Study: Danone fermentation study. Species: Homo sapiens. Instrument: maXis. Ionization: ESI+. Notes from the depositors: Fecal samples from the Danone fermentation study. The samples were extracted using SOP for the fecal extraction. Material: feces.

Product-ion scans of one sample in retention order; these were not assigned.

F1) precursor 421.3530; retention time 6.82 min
Product m/z,rel_int
85.1001,147
89.0583,744
113.1291,77
117.0887,64
127.1469,102
133.0848,797
151.0947,73
177.1117,248
178.1177,52
183.2094,200
221.1358,53
239.1483,961
271.2595,69
421.3520,999

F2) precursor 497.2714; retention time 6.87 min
Product m/z,rel_int
103.0729,16
133.0862,18
383.3851,14
395.2090,15
441.2121,27
441.2453,26
442.2122,14
479.3919,56
494.3008,16
494.5705,86
495.0252,15
495.3441,15
495.5704,35
497.2725,999

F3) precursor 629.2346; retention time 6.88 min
Product m/z,rel_int
89.0576,28
133.0840,14
163.0735,22
261.1078,137
262.1111,18
311.2519,15
409.1265,130
410.1290,16
507.1952,57
508.2069,18
611.4681,21
626.3870,17
627.4510,14
629.2346,999

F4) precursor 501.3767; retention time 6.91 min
Product m/z,rel_int
175.1302,11
211.2085,11
239.1082,12
276.1548,12
287.2433,12
293.1991,14
364.6679,16
441.3068,12
484.7595,14
498.2665,37
499.0175,15
499.2839,17
499.3738,355
501.3749,999

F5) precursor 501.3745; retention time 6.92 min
Product m/z,rel_int
108.0825,11
177.1169,14
181.0897,13
197.9202,13
242.1096,10
330.2374,10
365.2632,16
379.1481,13
385.7064,13
399.3134,11
485.3536,12
498.3154,11
499.3730,182
501.3767,999

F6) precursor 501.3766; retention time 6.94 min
Product m/z,rel_int
95.0845,12
116.9772,11
123.0787,11
155.0147,11
166.0940,19
177.0594,18
301.8442,10
382.4174,10
465.3660,10
493.3398,11
495.3039,10
498.3661,16
499.3745,147
501.3764,999

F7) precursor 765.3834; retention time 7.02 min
Product m/z,rel_int
141.0871,32
309.2039,27
337.1033,342
338.1111,131
365.2863,26
451.2660,999
452.2736,327
453.2301,27
453.2764,90
744.4976,27
747.4935,27
761.5724,75
762.5620,44
763.4559,70

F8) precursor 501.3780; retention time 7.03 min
Product m/z,rel_int
81.0671,6
101.0576,6
108.0865,7
147.1163,8
171.1014,6
219.2099,6
229.0444,8
233.1283,6
478.8410,7
483.3996,6
498.3683,11
499.2927,13
499.3761,205
501.3752,999

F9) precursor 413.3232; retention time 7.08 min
Product m/z,rel_int
149.0610,10
156.0685,8
158.9877,8
161.0981,11
161.1389,8
171.0777,8
171.1194,8
175.1156,16
191.1101,9
226.1714,10
233.2119,8
411.3636,180
411.4756,16
413.3242,999

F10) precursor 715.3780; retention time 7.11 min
Product m/z,rel_int
337.1032,999
338.1084,224
365.1333,20
401.2657,123

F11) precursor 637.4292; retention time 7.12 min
Product m/z,rel_int
121.1031,55
261.1095,89
325.1956,197
337.1057,128
338.1037,45
477.3595,48
539.3108,52
633.4504,84
634.2034,43
634.3986,97
634.4594,449
635.4056,151
635.4587,167
637.4271,999

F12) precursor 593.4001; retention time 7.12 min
Product m/z,rel_int
159.1183,69
393.3544,196
394.3580,79
411.3617,999
412.3659,213
413.3701,73
429.3679,146
430.3720,69
573.4147,82
590.4310,468
591.3174,75
591.3779,59
591.4258,262
593.4006,677

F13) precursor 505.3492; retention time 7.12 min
Product m/z,rel_int
159.1086,29
173.1055,34
191.1890,33
207.0672,30
240.1302,36
254.3018,29
449.2715,31
449.3264,35
495.7175,33
502.3808,264
503.2715,31
503.3244,86
503.3758,101
505.3477,999

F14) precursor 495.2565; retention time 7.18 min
Product m/z,rel_int
101.0550,24
109.1021,41
119.0857,25
133.0835,36
133.0977,27
251.0209,24
283.1749,61
383.1324,23
439.1987,142
475.2864,39
479.3833,38
492.3260,33
493.3333,126
495.2554,999

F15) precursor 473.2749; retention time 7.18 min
Product m/z,rel_int
113.0215,286
185.0062,177
203.0179,143
251.0463,740
269.0568,148
287.0806,194
307.1087,921
315.1397,168
363.1725,999
364.1717,230
371.2081,353
419.2283,706
471.3293,983
473.2713,134

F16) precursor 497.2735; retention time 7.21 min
Product m/z,rel_int
121.0662,14
133.0839,20
315.1791,19
365.1928,25
385.1454,60
386.1403,17
441.2099,172
442.2108,35
494.3324,20
494.5675,197
495.2572,127
495.5233,13
495.5704,109
497.2737,999

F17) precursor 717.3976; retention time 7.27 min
Product m/z,rel_int
337.1043,999
338.1046,248
339.1076,32
365.1388,48
403.2858,83
404.2806,22
707.4487,20
713.4611,28
714.4833,24
715.4019,48
715.4408,54
715.4911,36

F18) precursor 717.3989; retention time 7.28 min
Product m/z,rel_int
337.1033,999
338.1085,180
365.1362,69
379.2864,21
403.2803,71
404.2819,62
405.2644,21
696.5878,25
714.4661,58
715.4425,143

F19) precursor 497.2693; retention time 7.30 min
Product m/z,rel_int
81.0682,28
269.1491,32
277.2114,57
315.1724,30
385.1418,40
441.2094,144
442.2231,32
494.5659,372
495.2469,54
495.3432,78
495.3910,32
495.5164,35
495.5682,245
497.2746,999

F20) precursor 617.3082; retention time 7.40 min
Product m/z,rel_int
95.0837,57
133.0853,76
142.9426,67
269.1311,115
317.1649,87
323.0875,60
401.2776,70
481.2537,67
561.2464,165
614.3818,98
614.4196,139
615.4328,156
615.4847,56
617.3016,999

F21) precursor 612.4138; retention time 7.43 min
Product m/z,rel_int
87.0464,65
117.0829,46
179.0683,44
186.1265,80
215.1450,52
273.1895,52
315.0954,76
317.1709,70
331.2247,47
351.1367,64
411.3609,45
429.3736,73
609.4125,98
612.4113,999

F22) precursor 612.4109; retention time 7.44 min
Product m/z,rel_int
81.0296,48
117.0903,70
180.9866,158
215.1449,96
233.1741,62
259.0331,69
275.0328,52
315.0971,73
595.3259,134
609.3504,98
609.4148,142
609.4656,78
610.4363,45
612.4142,999

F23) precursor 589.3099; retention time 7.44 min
Product m/z,rel_int
99.0803,94
108.0840,167
117.0903,278
143.0319,134
171.0289,151
175.1293,311
204.1529,202
227.0916,82
233.1748,153
323.1459,85
397.2180,187
586.3839,84
587.3791,93
589.3079,999

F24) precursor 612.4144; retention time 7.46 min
Product m/z,rel_int
117.0926,48
179.0683,39
180.1294,28
215.1528,34
265.1133,28
273.1878,42
595.3226,37
609.3184,63
609.3603,55
609.4075,58
609.4449,29
609.9012,58
610.4261,54
612.4145,999

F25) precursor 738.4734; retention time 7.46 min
Product m/z,rel_int
80.0548,69
283.1751,69
337.1081,90
365.1346,69
421.2401,74
556.4474,132
574.4597,94
727.9887,76
734.5428,115
735.3690,81
735.5224,732
735.9976,283
736.5292,559
738.4771,999

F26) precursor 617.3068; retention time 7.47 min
Product m/z,rel_int
179.0666,97
259.0341,45
269.1343,165
275.0273,67
315.0944,138
317.1748,55
331.0852,55
389.1651,59
515.2394,49
561.2511,80
614.4213,60
615.3848,74
615.4425,97
617.3065,999

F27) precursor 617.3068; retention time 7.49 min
Product m/z,rel_int
177.1084,31
179.0727,50
195.0676,56
259.0368,75
269.1378,142
315.0974,143
319.1890,35
389.1692,50
401.2799,35
515.2308,32
561.2498,46
614.4144,54
615.4361,83
617.3069,999

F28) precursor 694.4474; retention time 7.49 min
Product m/z,rel_int
89.0577,47
133.0847,104
169.1958,47
177.1064,46
271.1557,46
337.1018,282
683.4610,104
683.9518,45
691.3863,78
691.4935,924
691.9722,338
692.3849,104
692.4903,639
694.4506,999

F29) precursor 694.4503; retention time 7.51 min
Product m/z,rel_int
213.0106,50
252.0901,54
337.1043,529
338.0993,114
445.3185,52
450.2454,54
482.2787,47
685.4346,140
691.3672,57
691.4967,999
691.9697,283
692.3795,93
692.4917,666
694.4481,522

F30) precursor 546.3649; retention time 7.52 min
Product m/z,rel_int
177.0539,646
179.0705,271
207.0662,169
223.0598,557
224.0696,139
251.0560,999
252.0576,175
269.0613,214
307.1204,159
325.1277,551
381.1943,935
382.1864,200
449.2480,176
455.2609,348

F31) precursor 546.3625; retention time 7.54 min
Product m/z,rel_int
177.0546,488
179.0708,196
223.0589,880
251.0537,973
252.0581,308
269.0648,357
325.1291,692
326.1298,174
381.1910,999
382.1933,372
455.2610,488
456.2701,212
543.3865,833
544.3888,311

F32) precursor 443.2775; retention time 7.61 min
Product m/z,rel_int
95.0481,75
109.0998,73
111.0861,49
121.1003,46
129.0717,49
131.0892,55
159.1142,47
189.1636,69
261.1726,54
423.3689,65
425.3772,75
441.3303,117
441.3643,175
443.2760,999

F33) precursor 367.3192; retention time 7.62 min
Product m/z,rel_int
81.0695,45
93.0681,29
111.1217,23
207.2134,33
365.1363,999

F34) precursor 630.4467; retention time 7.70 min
Product m/z,rel_int
117.0908,999
175.1315,273
186.1256,726
233.1742,436
273.1835,298
367.1121,239
427.3003,277
533.3635,265
577.3917,365
619.3883,521
619.8959,378
620.3931,265
621.4160,483
627.4508,407

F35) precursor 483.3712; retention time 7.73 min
Product m/z,rel_int
125.0952,37
171.1010,15
189.1091,28
227.1274,29
228.1226,7
251.2453,13
393.2767,7
406.2516,9
413.7359,7
445.3660,19
480.5547,36
481.3660,165
481.5503,9
483.3770,999

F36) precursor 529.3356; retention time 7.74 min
Product m/z,rel_int
151.0725,176
195.0662,310
223.0593,206
251.0562,999
252.0691,91
269.0638,282
279.1143,75
325.1231,277
326.1323,98
353.1876,94
381.1898,124
382.1999,124
526.3745,75
527.3926,87

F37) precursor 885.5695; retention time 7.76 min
Product m/z,rel_int
323.0895,57
331.1732,61
411.1359,66
446.3117,67
489.3340,137
490.3299,60
533.3685,127
881.5780,77
881.6183,127
882.5510,73
882.6164,64
883.6133,95
883.6976,57
885.5717,999

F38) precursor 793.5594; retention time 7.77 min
Product m/z,rel_int
184.0728,381
235.0901,100
339.2515,148
365.1417,166
367.1174,341
445.3126,268
449.3253,146
483.3828,102
490.3492,144
775.5288,255
789.5945,177
790.5262,144
791.5643,177
793.5652,999

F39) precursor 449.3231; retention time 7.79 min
Product m/z,rel_int
143.0770,55
163.1181,50
167.0661,47
170.1060,45
229.1186,54
383.3890,52
395.3617,55
413.3431,78
414.3514,52
446.3277,55
446.3701,49
447.2957,84
447.3652,71
449.3251,999

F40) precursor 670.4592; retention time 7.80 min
Product m/z,rel_int
81.0301,73
117.0896,125
175.1322,61
215.1431,105
302.2079,111
353.2697,69
365.1306,68
659.4843,68
667.3535,53
667.4243,180
667.5098,394
667.9813,201
668.4910,235
670.4577,999

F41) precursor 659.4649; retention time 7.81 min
Product m/z,rel_int
99.0788,166
117.0901,999
175.1332,274
186.1244,461
215.1441,126
244.1669,112
291.2258,109
349.2587,150
603.4288,114
643.4589,200
648.4160,147
656.4364,264
657.4384,157
659.4641,114

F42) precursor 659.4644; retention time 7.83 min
Product m/z,rel_int
81.0306,202
99.0785,166
117.0901,999
118.0920,179
175.1321,608
186.1255,561
215.1476,238
233.1752,399
244.1678,194
270.7090,199
273.1901,194
313.1961,142
643.4524,205
656.4697,171

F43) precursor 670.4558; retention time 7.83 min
Product m/z,rel_int
117.0910,103
157.1239,26
175.1328,40
186.1221,52
215.1461,49
371.2527,27
389.2644,55
659.4562,36
667.4092,29
667.5086,133
667.9835,73
668.4885,85
668.5258,53
670.4576,999

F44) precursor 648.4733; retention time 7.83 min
Product m/z,rel_int
87.0425,78
99.9627,54
115.0740,68
117.0892,331
137.1042,78
146.1036,57
166.1333,90
175.1337,323
204.1516,149
233.1802,117
291.2152,86
337.1043,999
599.4351,54
641.4111,62

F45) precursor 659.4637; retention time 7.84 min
Product m/z,rel_int
81.0304,206
117.0903,999
118.0921,175
175.1328,483
186.1229,363
204.1531,133
215.1424,509
233.1773,328
244.1707,423
331.2136,308
447.2921,202
505.3431,186
657.4592,146
659.4684,177

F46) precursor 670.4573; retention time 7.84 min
Product m/z,rel_int
117.0881,70
186.1248,66
244.1669,32
303.2167,27
331.2300,23
447.3008,26
505.3571,35
667.3767,25
667.4314,35
667.5135,170
667.9824,94
668.4702,121
668.5105,64
670.4573,999

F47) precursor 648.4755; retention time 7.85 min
Product m/z,rel_int
101.0955,82
108.0856,83
117.0899,370
157.1221,75
166.1313,104
175.1326,346
204.1514,118
233.1738,202
291.2136,78
337.1046,999
338.1138,137
645.4352,80
645.4809,90
646.4817,100

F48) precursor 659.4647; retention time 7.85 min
Product m/z,rel_int
81.0294,418
99.0784,266
101.0938,217
115.0748,245
117.0892,737
157.1059,328
175.1331,683
186.1223,999
215.1433,340
233.1743,668
244.1653,948
273.1870,553
389.2517,204
563.3707,271

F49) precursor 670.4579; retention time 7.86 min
Product m/z,rel_int
117.0892,82
133.0839,32
157.1017,100
186.1231,45
233.1898,36
244.1698,82
273.1883,37
313.2032,48
659.4587,33
667.5143,90
667.9849,70
668.4863,94
668.5125,120
670.4573,999

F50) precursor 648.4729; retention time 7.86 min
Product m/z,rel_int
87.0445,110
101.0934,93
108.0850,92
117.0893,531
137.1060,101
157.1205,102
166.1268,119
175.1319,284
204.1502,140
233.1735,259
262.1926,131
291.2212,93
337.1044,999
338.1078,112

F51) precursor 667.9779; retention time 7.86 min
Product m/z,rel_int
117.0895,353
171.0992,133
175.1324,141
186.1252,222
215.1432,167
233.1711,318
244.1681,135
273.1870,209
279.0596,145
505.3379,137
665.4396,999
665.4963,248
666.4377,361
667.9847,373

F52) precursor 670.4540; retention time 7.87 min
Product m/z,rel_int
117.0897,34
175.1296,68
233.1832,27
244.1664,58
273.1899,59
291.2174,27
331.2261,23
563.3754,31
659.4641,33
659.9698,30
667.5078,53
667.9828,66
668.4988,44
670.4565,999

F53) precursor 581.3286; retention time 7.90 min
Product m/z,rel_int
89.0220,67
127.0092,65
133.0919,89
154.0249,61
203.1361,80
236.2374,72
279.2314,65
401.2805,74
422.2988,63
517.3563,74
563.4067,63
578.3688,103
579.4161,103
581.3281,999

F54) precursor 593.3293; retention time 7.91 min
Product m/z,rel_int
89.0471,55
149.0599,51
188.1041,56
310.3084,82
311.3115,81
421.3457,101
493.2738,50
537.2626,164
538.2620,48
539.2782,50
590.4094,83
591.3979,181
591.4672,55
593.3296,999

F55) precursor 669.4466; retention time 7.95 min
Product m/z,rel_int
115.0722,166
173.1185,100
175.1372,88
215.1494,91
243.1634,146
271.0800,83
272.1820,83
313.2558,90
429.2885,85
435.2018,81
659.4828,110
665.4388,110
667.4775,186
669.4483,999

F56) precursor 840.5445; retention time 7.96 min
Product m/z,rel_int
97.0983,81
367.1086,136
401.2774,100
445.3172,98
489.3408,168
523.3268,92
551.2988,96
819.5436,130
836.4566,89
837.6341,221
838.0782,206
838.5599,264
838.7399,89
840.5497,999

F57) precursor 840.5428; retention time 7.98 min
Product m/z,rel_int
254.1597,71
323.0786,93
339.2529,69
401.2856,75
445.3103,120
446.3143,85
819.5375,71
836.6139,170
837.5076,79
837.5676,111
837.6249,119
838.0807,143
838.5662,254
840.5422,999

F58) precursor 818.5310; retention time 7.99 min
Product m/z,rel_int
133.0876,71
135.1114,63
177.1182,61
305.8724,71
357.2576,67
383.2893,53
415.3661,56
505.3466,91
524.8534,64
815.5467,111
816.0604,180
816.5561,259
816.9598,68
818.5356,999

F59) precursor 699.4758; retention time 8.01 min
Product m/z,rel_int
81.0299,40
99.0793,56
117.0884,66
166.1246,31
215.1527,61
244.1663,36
273.1871,32
389.2478,51
401.2336,47
505.3325,48
696.6844,39
696.9992,130
697.4967,59
699.4778,999

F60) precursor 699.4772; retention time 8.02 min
Product m/z,rel_int
99.0796,32
117.0906,77
175.1270,26
215.1442,37
233.1787,51
234.1845,23
244.1655,39
273.1906,24
331.2379,25
678.6004,30
679.4553,32
697.0000,105
697.5043,98
699.4790,999

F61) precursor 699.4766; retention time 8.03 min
Product m/z,rel_int
117.0906,92
175.1341,53
186.1228,26
215.1437,48
244.1694,52
273.1891,34
331.2261,29
371.2486,26
563.3822,50
621.4219,26
688.9933,30
696.9978,130
697.5001,120
699.4764,999

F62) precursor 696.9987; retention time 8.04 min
Product m/z,rel_int
99.0804,328
101.0965,286
117.0886,952
175.1317,431
186.1264,872
244.1656,549
273.1883,417
302.2150,277
389.2772,300
447.3177,281
688.4883,342
694.5249,342
695.4197,267
696.9974,999

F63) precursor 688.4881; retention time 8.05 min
Product m/z,rel_int
81.0295,312
117.0901,999
157.1042,291
175.1308,398
186.1259,537
215.1453,646
233.1717,357
244.1638,489
273.1867,373
302.2098,223
447.2909,489
505.3387,257
621.4213,244
679.4470,321

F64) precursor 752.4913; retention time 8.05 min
Product m/z,rel_int
133.0834,45
144.0749,70
221.1438,75
255.2091,54
276.1575,44
323.0868,44
377.2139,46
694.5689,50
742.0046,48
748.5341,79
749.5645,44
750.0104,388
750.5251,299
752.4883,999

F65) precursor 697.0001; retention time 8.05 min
Product m/z,rel_int
117.0905,809
133.0856,297
175.1321,794
186.1232,266
215.1447,313
233.1688,297
244.1663,625
273.1845,384
311.2951,661
389.2492,348
563.3912,487
621.4207,394
688.9980,282
697.0065,999

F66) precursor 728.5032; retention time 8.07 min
Product m/z,rel_int
89.0575,517
133.0850,381
144.0760,152
232.1340,133
365.1306,146
373.2238,179
385.3640,173
593.3444,146
719.4763,189
725.4750,176
725.5215,189
726.0291,160
726.5178,210
728.5009,999

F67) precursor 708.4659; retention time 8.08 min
Product m/z,rel_int
117.0877,59
133.0858,55
144.0794,48
175.1349,42
177.1183,42
357.2617,48
365.1363,129
366.1386,35
697.4711,46
697.9748,34
698.4822,39
705.9919,376
706.4967,163
708.4675,999

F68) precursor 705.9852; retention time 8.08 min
Product m/z,rel_int
89.0561,135
117.0899,140
133.0832,275
166.0893,138
177.1120,140
184.0737,195
365.1331,315
375.1882,129
421.2265,131
697.4816,193
703.4982,873
704.0110,140
704.4763,202
705.9879,999

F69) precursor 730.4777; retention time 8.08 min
Product m/z,rel_int
87.0427,79
133.0855,183
139.1102,56
144.0757,79
313.2805,62
387.2512,66
453.2462,113
699.9826,53
727.4627,77
727.4932,100
727.8099,51
727.9982,302
728.5085,252
730.4790,999

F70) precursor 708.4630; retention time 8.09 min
Product m/z,rel_int
89.0579,31
133.0842,42
184.0715,40
233.1830,31
357.2613,34
365.1335,83
697.4741,60
697.9830,56
705.4219,51
705.4568,52
705.4987,55
705.9865,227
706.4919,267
708.4688,999

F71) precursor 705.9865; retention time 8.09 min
Product m/z,rel_int
89.0565,386
108.0861,269
115.0748,190
117.0914,140
233.1792,308
357.2612,185
365.1351,518
687.4773,171
702.3960,154
702.4897,137
702.9596,148
703.5201,484
704.0058,196
705.9847,999

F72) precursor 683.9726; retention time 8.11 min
Product m/z,rel_int
81.0280,127
89.0569,145
97.0644,106
117.0884,116
177.1172,138
321.0559,106
377.2216,115
673.4871,135
675.9639,165
676.4724,125
680.3931,160
681.4030,214
681.4996,138
683.9704,999

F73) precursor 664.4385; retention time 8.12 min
Product m/z,rel_int
89.0583,115
133.0852,65
177.1129,41
198.1034,25
298.1708,24
358.2670,33
653.4412,91
653.9350,29
654.4642,26
654.9372,31
661.9590,378
662.4584,280
662.8692,28
664.4398,999

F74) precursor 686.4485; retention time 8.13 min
Product m/z,rel_int
89.0585,196
115.0733,376
117.0897,176
156.0926,140
175.1309,130
185.1161,500
214.1360,117
227.1243,117
233.1743,205
243.1644,153
505.3423,119
683.9743,282
684.4820,230
686.4454,999

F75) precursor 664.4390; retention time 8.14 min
Product m/z,rel_int
89.0575,39
101.0660,43
144.0784,37
166.0920,41
188.1061,37
254.1447,56
357.2570,67
653.4523,94
653.9579,52
654.4515,39
657.3648,38
661.9634,448
662.4601,201
664.4408,999

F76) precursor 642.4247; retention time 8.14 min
Product m/z,rel_int
89.0580,98
133.0822,45
188.0994,45
298.1762,30
487.3620,35
631.4435,98
631.9330,82
632.4265,36
639.9506,211
640.3346,33
640.4114,203
640.4492,220
640.9109,113
642.4242,999

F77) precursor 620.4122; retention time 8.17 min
Product m/z,rel_int
87.0411,51
89.0583,52
111.1205,27
117.0897,32
133.0853,69
166.0874,55
177.1099,95
233.1799,29
609.4260,59
609.9266,84
610.4268,35
617.9341,234
618.4342,150
620.4152,999

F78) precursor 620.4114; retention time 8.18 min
Product m/z,rel_int
87.0447,67
89.0584,94
117.0893,49
209.1005,32
254.1458,74
333.2011,32
413.4015,34
554.2070,36
609.4224,58
609.9383,56
617.4486,63
617.9335,194
618.4383,138
620.4098,999

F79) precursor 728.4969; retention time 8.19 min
Product m/z,rel_int
117.0900,119
133.1001,38
157.1204,40
175.1327,48
186.1231,57
215.1463,39
244.1632,41
423.3650,46
505.3272,45
724.9664,44
725.4064,54
726.0229,213
726.5266,83
728.4975,999

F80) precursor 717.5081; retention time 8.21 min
Product m/z,rel_int
99.0796,271
117.0898,999
157.1234,196
175.1327,579
176.1362,196
186.1222,279
215.1466,322
233.1736,442
244.1639,327
273.1872,370
302.2112,193
389.2492,225
447.2903,240
505.3366,192

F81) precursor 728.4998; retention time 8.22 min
Product m/z,rel_int
117.0907,75
175.1324,47
186.1236,79
215.1443,35
233.1764,36
244.1642,57
273.1882,39
331.2308,29
505.3329,36
621.4263,33
724.9703,29
726.0203,97
726.5237,83
728.5007,999

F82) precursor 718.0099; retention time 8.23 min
Product m/z,rel_int
81.0303,270
117.0890,999
157.1069,189
175.1315,588
186.1239,704
215.1457,768
233.1738,862
244.1654,274
273.1885,279
360.2457,259
447.2899,301
505.3236,215
679.4655,246
715.5391,186

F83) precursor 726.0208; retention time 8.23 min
Product m/z,rel_int
117.0895,834
175.1343,504
186.1241,394
215.1453,547
233.1725,422
244.1682,351
273.1840,403
331.2234,360
505.3420,315
723.3948,623
723.5898,382
724.4025,370
724.4721,578
726.0207,999

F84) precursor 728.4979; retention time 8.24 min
Product m/z,rel_int
117.0902,60
175.1314,35
273.1845,32
313.1935,32
331.2223,30
389.2479,38
447.2911,34
563.3784,34
621.4146,47
718.0039,30
725.9479,30
726.0226,117
726.5200,82
728.4994,999

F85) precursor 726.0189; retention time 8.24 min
Product m/z,rel_int
117.0892,392
233.1724,210
302.2076,247
505.3358,236
563.3783,235
621.4139,232
722.5869,270
723.3979,999
723.4790,227
723.5965,281
724.3908,413
724.4655,354
724.4888,380
726.0253,660

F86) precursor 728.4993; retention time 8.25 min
Product m/z,rel_int
117.0905,59
186.1226,35
215.1448,26
233.1743,27
244.1646,65
273.1924,37
302.2065,40
389.2539,27
679.4702,23
718.0132,22
725.5021,34
726.0209,94
726.5273,141
728.5007,999

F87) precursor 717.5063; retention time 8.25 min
Product m/z,rel_int
81.0303,382
101.0934,320
115.0752,303
117.0895,999
175.1325,875
186.1243,539
215.1457,783
233.1742,572
244.1657,462
273.1852,600
302.2091,440
389.2512,370
505.3359,490
717.4999,293

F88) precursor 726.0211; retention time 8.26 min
Product m/z,rel_int
115.0740,364
117.0895,403
175.1311,248
244.1664,311
273.1884,315
389.2524,209
505.3354,235
621.4297,213
722.4934,227
723.3920,999
723.4869,281
724.4003,504
724.4678,983
726.0212,856

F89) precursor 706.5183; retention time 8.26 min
Product m/z,rel_int
99.0795,245
108.0851,303
115.0751,461
117.0885,999
157.1201,305
175.1325,963
204.1529,826
233.1729,881
262.1956,463
291.2161,471
365.1401,420
703.5284,247
703.6302,245
704.5497,274

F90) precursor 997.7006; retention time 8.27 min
Product m/z,rel_int
89.0591,30
108.0808,19
118.0952,21
125.0934,17
149.0591,20
177.1112,20
187.0901,17
219.1269,18
743.9123,18
993.7402,26
994.6757,42
994.7448,41
995.7538,36
997.7001,999

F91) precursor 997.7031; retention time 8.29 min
Product m/z,rel_int
89.0580,28
133.0826,33
233.1684,23
338.1152,21
534.3284,21
816.4261,20
977.7313,19
993.7545,50
994.6816,34
994.7491,43
995.1906,24
995.6057,36
995.6921,70
997.6978,999
